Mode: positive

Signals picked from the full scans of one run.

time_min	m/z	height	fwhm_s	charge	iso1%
7.07	554.334	6.2e3	3	2	58
7.07	332.628	5.4e3	4	2	37
7.08	631.328	2.4e4	3	1	23
7.08	625.314	1.1e4	3	-	-
7.08	600.405	6.7e3	3	1	31
7.08	315.650	5.6e3	4	2	39
7.08	735.415	5.4e3	3	-	-
7.09	468.390	7.4e3	3	1	24
7.09	355.283	5.6e3	3	-	-
7.09	473.344	5.1e3	3	1	23
7.10	429.317	7.4e3	4	-	-
7.11	125.987	5.3e4	9	-	-
7.11	385.292	8.1e3	4	1	22
7.11	363.311	5.0e3	3	-	-
7.12	84.960	1.2e4	9	-	-
7.12	143.996	5.3e3	2	-	-
7.12	167.012	5.2e3	8	-	-
7.13	490.328	1.5e4	3	1	24
7.13	503.243	9.5e3	3	-	-
7.13	530.321	3.4e4	3	1	24
7.13	367.320	1.3e4	3	1	26
7.13	475.280	1.1e4	8	-	-
7.13	508.572	7.4e3	2	-	-
7.14	425.266	4.9e4	3	1	23
7.14	403.285	2.2e4	3	1	24
7.14	488.359	1.9e4	7	-	-
7.15	572.368	5.2e4	4	1	24
7.15	399.769	8.7e3	37	1	18
7.15	221.120	8.4e3	3	-	-
7.15	311.255	6.5e3	3	-	-
7.15	550.627	6.4e3	2	-	-
7.15	634.336	5.4e3	3	1	34
7.15	294.672	2.4e4	3	2	34
7.16	533.386	8.2e3	8	-	-
7.16	450.313	6.2e3	2	1	23
7.16	214.918	8.2e3	8	1	14
7.16	110.008	7.4e3	9	-	-
7.18	225.911	8.4e3	10	-	-
7.20	341.178	3.5e4	2	1	19
7.20	359.150	1.0e4	3	1	23
7.20	625.391	6.0e3	9	-	-
7.20	325.199	6.0e3	3	1	36
7.21	285.221	1.1e4	3	-	-
7.21	780.549	2.6e4	5	1	37
7.21	508.307	2.5e4	1	-	-
7.21	564.261	1.7e4	10	-	-
7.21	768.581	6.5e3	5	-	-
7.21	754.534	5.7e3	7	1	41
7.22	808.579	3.6e4	5	1	43
7.22	867.540	1.3e4	5	1	45
7.22	806.564	8.3e3	6	1	36
7.22	766.569	7.7e3	6	-	-
7.22	300.288	6.6e3	3	1	18
7.22	798.539	6.5e3	6	1	34
7.22	735.416	3.3e4	3	1	38
7.22	486.302	1.2e4	4	-	-
7.22	502.259	9.5e3	4	1	24
7.22	244.654	6.4e3	4	2	45
7.22	463.260	6.2e3	4	-	-
7.22	450.333	5.2e3	2	1	23
7.22	388.390	5.2e3	3	1	33
7.23	485.301	7.3e4	3	2	50
7.23	461.234	6.0e4	3	1	19
7.23	445.268	3.4e4	3	1	21
7.23	522.249	2.5e4	4	1	27
7.23	312.327	2.3e4	2	1	18
7.23	448.317	2.3e4	3	-	-
7.23	488.538	2.1e4	3	-	-
7.23	282.638	1.8e4	2	2	39
7.23	969.594	1.8e4	3	1	49
7.23	484.250	1.6e4	4	-	-
7.23	392.292	1.5e4	4	1	21
7.23	253.652	1.2e4	4	-	-
7.23	477.314	1.1e4	3	2	52
7.23	931.646	1.0e4	3	1	43
7.23	534.300	9.1e3	4	1	33
7.23	567.271	6.6e3	4	-	-
7.23	282.143	6.6e3	4	-	-
7.23	423.287	5.5e3	2	1	29
7.23	953.622	5.1e3	3	1	60
7.24	550.283	1.2e4	2	1	32
7.24	265.166	8.0e3	4	2	49
7.24	565.263	5.3e3	8	-	-
7.25	508.374	4.9e4	2	1	22
7.25	530.357	1.9e4	3	1	25
7.25	379.283	1.2e4	3	1	24
7.25	733.401	7.1e3	3	1	37
7.26	341.306	2.6e4	12	-	-
7.26	282.635	1.9e4	5	-	-
7.26	401.264	8.4e3	3	1	28
7.26	274.673	6.3e3	4	-	-
7.26	548.296	4.6e4	10	1	21
7.27	482.420	5.1e4	3	1	24
7.27	508.304	2.7e4	6	-	-
7.27	485.112	1.6e4	3	1	40
7.27	104.107	7.9e3	7	-	-
7.27	282.277	5.9e3	3	-	-
7.28	496.340	6.2e3	4	-	-
7.29	279.233	3.3e4	3	1	18
7.29	317.179	8.2e3	3	1	19
7.29	354.294	5.3e3	10	-	-
7.31	751.412	1.0e4	3	-	-
7.31	514.327	2.2e4	3	1	25
7.31	265.650	6.7e3	3	-	-
7.32	197.173	1.5e4	61	-	-
7.32	340.394	9.5e3	3	-	-
7.33	337.273	1.8e4	3	1	22
7.33	263.237	1.8e4	3	1	16
7.33	377.265	1.7e4	3	1	22
7.33	439.235	1.1e4	3	1	26
7.33	355.284	1.0e4	4	1	28
7.34	536.407	1.1e4	4	-	-
7.35	427.298	5.7e3	2	-	-
7.37	326.305	1.0e4	4	1	22
7.38	125.087	8.8e3	3	-	-
7.39	493.314	1.8e4	2	1	25
7.39	184.985	8.3e3	20	1	10
7.39	225.911	6.8e3	11	-	-
7.40	143.959	6.5e3	21	-	-
7.40	361.234	1.4e4	19	1	26
7.40	217.104	6.9e3	29	-	-
7.41	496.341	1.6e4	3	1	20
7.41	478.327	6.7e3	21	-	-
7.41	751.392	6.0e3	2	-	-
7.41	229.139	5.5e3	12	-	-
7.41	735.415	3.4e4	2	1	38
7.42	185.115	5.6e3	20	-	-
7.43	514.327	1.0e4	4	-	-
7.43	538.385	1.1e4	3	1	24
7.45	560.372	5.4e3	3	-	-
7.46	536.410	7.5e3	4	-	-
7.46	389.172	5.7e3	3	-	-
7.46	780.550	3.9e4	3	-	-
7.46	351.217	3.6e4	3	1	31
7.46	518.359	3.4e4	3	1	27
7.46	329.577	2.9e4	2	1	16
7.46	293.227	2.3e4	3	1	22
7.46	383.166	1.3e4	3	1	22
7.46	717.415	9.4e3	3	1	42
7.46	735.391	8.8e3	2	1	47
7.46	435.181	8.7e3	4	-	-
7.46	215.179	7.4e3	2	-	-
7.46	247.167	6.8e3	4	-	-
7.46	128.063	6.7e3	3	-	-
7.46	115.053	6.5e3	3	-	-
7.46	245.154	5.5e3	3	-	-
7.46	540.341	5.3e3	3	1	25
7.47	766.569	1.3e4	3	1	35
7.47	768.580	1.1e4	3	-	-
7.47	756.545	8.3e3	4	1	27
7.47	259.170	8.0e3	3	-	-
7.47	269.227	7.4e3	3	1	25
7.47	128.061	6.3e3	3	-	-
7.47	427.304	5.1e3	8	-	-
7.48	480.344	1.4e4	4	-	-
7.48	305.248	1.5e4	3	1	21
7.49	562.422	8.7e3	3	1	30
7.49	491.273	8.4e3	3	-	-
7.49	679.415	6.6e3	3	-	-
7.50	489.362	5.7e3	14	-	-
7.51	332.333	1.4e4	2	-	-
7.51	338.341	8.8e3	21	-	-
7.51	310.310	8.2e3	5	-	-
7.51	280.098	7.7e3	4	-	-
7.51	151.034	7.7e3	2	-	-
7.51	241.883	6.7e3	2	-	-
7.51	355.281	5.3e3	4	-	-
7.52	256.263	2.0e4	4	-	-
7.52	427.297	6.3e3	2	-	-
7.52	546.485	5.0e3	7	-	-
7.54	343.287	1.1e4	18	1	11
7.54	744.584	1.1e4	7	-	-
7.54	293.177	7.2e3	3	-	-
7.54	378.301	5.2e3	4	-	-
7.54	381.300	5.2e3	3	-	-
7.54	219.210	2.2e4	3	-	-
7.54	352.177	1.9e4	3	1	20
7.54	311.151	1.9e4	2	1	21
7.54	255.232	8.9e3	3	-	-
7.54	334.204	8.2e3	3	-	-
7.54	318.226	6.8e3	3	1	36
7.56	735.672	1.6e4	3	-	-
7.56	742.775	8.3e3	1	-	-
7.56	723.429	6.1e3	2	-	-
7.56	368.199	2.7e4	2	2	46
7.56	455.181	2.6e4	2	1	26
7.56	714.737	2.2e4	2	1	9
7.56	473.416	1.7e4	2	-	-
7.56	159.077	1.6e4	3	1	10
7.56	377.185	1.5e4	3	2	48
7.56	804.398	9.5e3	3	1	47
7.56	753.360	9.1e3	3	1	40
7.56	325.139	8.9e3	2	-	-
7.56	529.252	6.7e3	3	1	31
7.56	378.184	6.7e3	3	2	44
7.56	360.210	6.6e3	2	2	58
7.56	485.435	5.7e3	3	-	-
7.57	720.042	7.1e4	3	1	54
7.57	484.436	2.0e4	3	1	32
7.58	510.452	1.9e4	3	1	30
